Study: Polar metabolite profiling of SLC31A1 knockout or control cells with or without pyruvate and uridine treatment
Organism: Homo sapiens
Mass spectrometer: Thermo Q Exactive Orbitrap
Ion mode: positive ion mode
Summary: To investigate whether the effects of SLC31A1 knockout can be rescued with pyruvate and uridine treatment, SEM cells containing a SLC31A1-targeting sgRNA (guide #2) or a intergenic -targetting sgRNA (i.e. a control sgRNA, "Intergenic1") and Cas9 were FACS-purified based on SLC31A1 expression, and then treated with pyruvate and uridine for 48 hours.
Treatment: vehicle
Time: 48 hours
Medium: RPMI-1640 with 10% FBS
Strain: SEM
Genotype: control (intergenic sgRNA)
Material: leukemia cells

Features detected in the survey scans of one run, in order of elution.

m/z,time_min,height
182.190,0.87,1.1e5
884.537,1.46,2.0e5
385.273,1.46,1.5e5
387.289,1.46,5.9e4
771.507,1.46,4.9e4
577.517,1.49,2.2e5
885.541,1.49,2.1e5
886.550,1.49,2.0e5
943.413,1.49,1.9e5
909.541,1.49,1.8e5
339.288,1.49,1.2e5
816.572,1.49,1.1e5
959.390,1.49,8.9e4
599.502,1.49,6.9e4
862.551,1.49,5.8e4
814.555,1.51,3.9e5
901.339,1.51,3.8e5
869.365,1.51,2.3e5
625.515,1.51,2.0e5
886.395,1.51,1.9e5
605.550,1.51,1.6e5
876.552,1.51,1.5e5
603.534,1.51,1.5e5
721.502,1.51,1.4e5
100.509,1.51,1.4e5
932.620,1.51,1.3e5
87.839,1.51,9.5e4
864.565,1.51,9.4e4
810.522,1.51,7.4e4
100.621,1.51,7.1e4
863.556,1.51,6.0e4
880.582,1.54,3.3e5
90.065,1.54,3.2e5
691.307,1.54,2.0e5
658.289,1.54,1.9e5
930.603,1.54,1.6e5
774.535,1.54,1.5e5
672.270,1.54,1.3e5
878.564,1.54,1.3e5
684.196,1.54,1.3e5
692.289,1.54,1.1e5
536.505,1.54,8.3e4
637.301,1.54,8.0e4
852.551,1.54,7.9e4
660.554,1.54,6.6e4
822.595,1.56,3.9e5
442.036,1.56,3.7e5
882.596,1.56,3.7e5
742.534,1.56,2.6e5
466.174,1.56,2.3e5
738.539,1.56,2.1e5
722.506,1.56,2.0e5
84.396,1.56,1.9e5
764.552,1.56,1.8e5
676.296,1.56,1.7e5
520.508,1.56,1.7e5
87.397,1.56,1.6e5
886.623,1.56,1.6e5
702.535,1.56,1.4e5
818.565,1.56,1.1e5
85.170,1.56,1.1e5
870.988,1.56,1.1e5
885.612,1.56,1.0e5
446.992,1.56,1.0e5
80.502,1.56,9.3e4
85.505,1.56,9.0e4
688.260,1.56,7.6e4
754.529,1.58,3.9e5
89.953,1.58,3.2e5
820.579,1.58,2.9e5
457.303,1.58,2.7e5
92.732,1.58,2.1e5
92.508,1.58,1.9e5
778.531,1.58,1.8e5
92.956,1.58,1.6e5
89.618,1.58,1.6e5
338.341,1.58,1.5e5
87.286,1.58,1.4e5
336.326,1.58,1.4e5
279.159,1.58,1.3e5
86.950,1.58,1.3e5
90.290,1.58,1.2e5
81.170,1.58,1.2e5
92.620,1.58,8.8e4
82.727,1.58,8.7e4
90.401,1.58,8.6e4
468.388,1.58,7.9e4
83.393,1.58,7.5e4
610.179,1.58,6.2e4
421.317,1.61,3.2e5
275.112,1.61,3.2e5
190.050,1.61,2.5e5
716.517,1.61,2.4e5
87.063,1.61,2.4e5
329.004,1.61,2.4e5
825.613,1.61,2.2e5
81.392,1.61,1.9e5
87.734,1.61,1.8e5
125.000,1.61,1.8e5
392.253,1.61,1.8e5
502.041,1.61,1.6e5
84.283,1.61,1.5e5
299.161,1.61,1.4e5
322.294,1.61,1.4e5
89.840,1.61,1.4e5
88.288,1.61,1.4e5
85.398,1.61,1.4e5
740.554,1.61,1.3e5
888.639,1.61,1.3e5
846.591,1.61,1.2e5
313.143,1.61,1.1e5
78.173,1.61,1.0e5
85.842,1.61,9.1e4
89.729,1.61,9.0e4
866.653,1.61,8.3e4
90.514,1.61,5.7e4
105.033,1.63,3.6e5
90.177,1.63,3.6e5
690.535,1.63,3.1e5
84.396,1.63,3.0e5
776.574,1.63,2.8e5
864.638,1.63,2.6e5
884.607,1.63,2.2e5
327.007,1.63,2.2e5
84.731,1.63,2.1e5
823.598,1.63,2.0e5
291.252,1.63,1.9e5
352.320,1.63,1.9e5
294.227,1.63,1.7e5
470.067,1.63,1.7e5
728.517,1.63,1.5e5
354.336,1.63,1.4e5
82.951,1.63,1.4e5
712.522,1.63,1.3e5
82.955,1.63,1.3e5
890.655,1.63,1.3e5
354.247,1.63,1.2e5
237.112,1.63,1.2e5
150.027,1.63,1.1e5
83.617,1.63,9.2e4
313.321,1.63,8.9e4
765.555,1.63,8.4e4
81.617,1.63,7.8e4
78.615,1.63,7.8e4
512.415,1.63,7.6e4
93.068,1.63,7.2e4
88.624,1.63,6.3e4
678.500,1.66,2.6e5
387.192,1.66,2.2e5
78.503,1.66,1.8e5
781.586,1.66,1.8e5
308.279,1.66,1.8e5
368.262,1.66,1.7e5
664.525,1.66,1.6e5
729.587,1.66,1.6e5
343.187,1.66,1.2e5
692.517,1.66,1.2e5
255.123,1.66,1.2e5
424.026,1.66,1.0e5
415.210,1.66,1.0e5
79.840,1.66,1.0e5
848.604,1.66,9.4e4
409.280,1.66,8.6e4
190.145,1.66,7.9e4
264.159,1.68,3.1e5
742.570,1.68,2.4e5
293.195,1.68,2.2e5
279.180,1.68,2.0e5
811.662,1.68,1.8e5
277.200,1.68,1.7e5
384.294,1.68,1.6e5
841.640,1.68,1.6e5
728.553,1.68,1.5e5
90.290,1.68,1.3e5
82.955,1.68,1.1e5
209.117,1.68,1.0e5
731.572,1.68,8.7e4
272.186,1.68,8.3e4
81.729,1.68,6.9e4
83.062,1.68,6.4e4
78.174,1.71,3.9e5
824.610,1.71,2.9e5
239.128,1.71,2.3e5
760.648,1.71,2.3e5
530.288,1.71,2.0e5
84.618,1.71,2.0e5
184.069,1.71,1.8e5
786.668,1.71,1.6e5
310.222,1.71,1.6e5
749.577,1.71,1.5e5
717.586,1.71,1.4e5
101.060,1.71,1.3e5
296.206,1.71,1.2e5
164.067,1.71,1.0e5
520.508,1.71,9.9e4
714.538,1.71,9.6e4
785.644,1.71,9.6e4
237.185,1.71,9.4e4
235.154,1.71,7.2e4
827.630,1.71,5.4e4
731.601,1.73,2.7e5
760.633,1.73,1.8e5
192.138,1.73,1.8e5
326.253,1.73,1.7e5
113.107,1.73,1.0e5
370.278,1.73,9.1e4
255.159,1.73,6.6e4
78.285,1.76,1.6e5
87.509,1.76,1.4e5
810.673,1.76,1.3e5
200.165,1.76,9.4e4
665.529,1.76,7.8e4
358.367,1.78,1.8e5
482.323,1.78,1.6e5
123.080,1.78,1.5e5
207.159,1.78,1.3e5
81.618,1.78,1.3e5
82.951,1.78,1.0e5
312.114,1.78,8.2e4
780.582,1.81,3.8e5
748.607,1.81,3.5e5
689.552,1.81,2.9e5
87.734,1.81,2.5e5
824.646,1.81,2.5e5
510.391,1.81,1.9e5
295.210,1.81,1.8e5
393.158,1.81,1.7e5
776.602,1.81,1.5e5
508.375,1.81,1.2e5
82.955,1.81,1.1e5
466.328,1.81,8.5e4
87.621,1.81,7.5e4
312.237,1.81,7.0e4
840.635,1.83,3.3e5
842.653,1.83,1.3e5
482.359,1.83,9.3e4
242.175,1.83,6.5e4
520.332,1.85,1.5e5
137.096,1.85,8.3e4
193.133,1.85,6.0e4
730.569,1.88,1.6e5
306.125,1.88,9.3e4
608.386,1.88,8.6e4
171.186,1.88,5.8e4
476.305,1.90,2.1e5
209.154,1.90,1.5e5
802.623,1.90,1.3e5
278.094,1.90,7.7e4
800.644,1.90,5.7e4
186.149,1.90,5.2e4
378.986,1.93,1.6e5
211.169,1.93,1.4e5
501.114,1.93,1.3e5
153.091,1.93,7.0e4
892.671,1.93,6.7e4
432.279,1.95,2.4e5
193.159,1.95,1.2e5
760.505,1.95,1.1e5
344.297,1.95,1.1e5
461.358,1.95,1.0e5
225.196,1.95,7.5e4
812.670,1.95,7.5e4
296.206,1.95,6.4e4
356.013,1.98,1.6e5
648.625,1.98,6.5e4
272.222,1.98,6.4e4
373.061,1.98,6.3e4
229.199,2.00,2.7e5
380.163,2.00,1.9e5
352.131,2.00,1.9e5
473.082,2.00,1.4e5
114.037,2.00,1.0e5
175.148,2.00,8.9e4
487.098,2.00,8.6e4
307.110,2.00,6.1e4
866.583,2.00,5.3e4
803.628,2.00,5.2e4
197.153,2.00,4.8e4
357.087,2.03,2.5e5
250.063,2.03,1.8e5
252.188,2.03,1.1e5
208.170,2.03,8.2e4
972.727,2.03,7.4e4
256.227,2.03,7.0e4
272.186,2.03,4.9e4
163.133,2.05,1.4e5
216.196,2.05,1.3e5
749.613,2.05,9.8e4
163.148,2.05,9.7e4
302.243,2.05,9.0e4
227.164,2.05,8.1e4
380.035,2.05,7.9e4
241.170,2.05,7.2e4
270.170,2.05,6.7e4
281.195,2.05,5.3e4
813.541,2.05,5.1e4
389.256,2.05,4.0e4
274.274,2.08,1.2e5
240.143,2.08,8.0e4
136.112,2.08,6.1e4
864.569,2.08,5.0e4
814.682,2.10,2.4e5
198.185,2.10,2.4e5
237.169,2.10,2.1e5
309.126,2.10,2.0e5
236.047,2.10,1.5e5
180.175,2.10,1.5e5
517.121,2.10,8.1e4
432.309,2.10,7.3e4
183.102,2.10,6.9e4
238.044,2.10,5.2e4
388.253,2.13,2.5e5
180.102,2.13,1.9e5
240.232,2.13,1.1e5
450.320,2.13,9.6e4
181.159,2.13,6.6e4
468.973,2.15,9.7e4
156.138,2.15,7.4e4
210.170,2.15,6.6e4
123.040,2.15,4.4e4
193.143,2.18,2.7e5
230.175,2.18,2.3e5
451.062,2.18,7.9e4
164.074,2.18,7.8e4
760.649,2.18,7.2e4
270.103,2.18,6.9e4
247.088,2.18,6.6e4
202.086,2.18,6.4e4
251.176,2.18,5.9e4
120.081,2.18,5.7e4
344.226,2.20,3.2e5
427.094,2.20,2.1e5
249.134,2.20,2.0e5
516.008,2.20,1.1e5
223.154,2.20,9.3e4
206.092,2.20,8.7e4
310.110,2.20,6.8e4
400.242,2.20,5.2e4
804.546,2.20,4.8e4
166.050,2.23,1.5e5
156.081,2.23,7.9e4
219.057,2.23,7.7e4
219.113,2.23,7.0e4
158.117,2.23,6.2e4
193.134,2.23,5.7e4
327.200,2.23,5.4e4
260.185,2.23,4.3e4
283.175,2.25,2.8e5
87.735,2.25,1.3e5
313.967,2.25,9.3e4
315.263,2.25,7.6e4
484.035,2.25,6.9e4
137.060,2.25,5.1e4
265.164,2.25,4.4e4
325.102,2.28,3.2e5
196.097,2.28,2.0e5
151.087,2.28,1.8e5
302.195,2.28,1.0e5
227.103,2.28,9.4e4
220.072,2.28,8.0e4
136.076,2.28,7.3e4
179.127,2.28,7.1e4
870.687,2.28,5.5e4
870.988,2.28,5.4e4
261.087,2.28,4.5e4
198.149,2.30,2.6e5
365.007,2.30,1.7e5
174.149,2.30,1.5e5
528.180,2.30,1.5e5
461.009,2.30,1.4e5
439.026,2.30,1.3e5
367.004,2.30,1.2e5
369.037,2.30,1.2e5
216.159,2.30,9.5e4
398.046,2.30,9.4e4
815.688,2.30,9.3e4
361.050,2.30,8.8e4
409.030,2.30,7.7e4
843.656,2.30,6.8e4
258.170,2.30,6.7e4
209.138,2.30,6.7e4
421.016,2.30,5.9e4
198.113,2.30,5.6e4
452.321,2.30,4.9e4
242.175,2.30,4.5e4
133.076,2.33,1.5e5
287.232,2.33,1.1e5
355.171,2.33,9.0e4
177.066,2.33,8.5e4
818.635,2.33,7.5e4
787.659,2.33,6.3e4
152.107,2.33,5.5e4
184.170,2.33,5.5e4
283.030,2.35,2.1e5
568.990,2.35,1.0e5
172.116,2.35,7.1e4
194.085,2.35,6.6e4
394.068,2.35,6.1e4
160.133,2.35,5.8e4
846.660,2.35,5.0e4
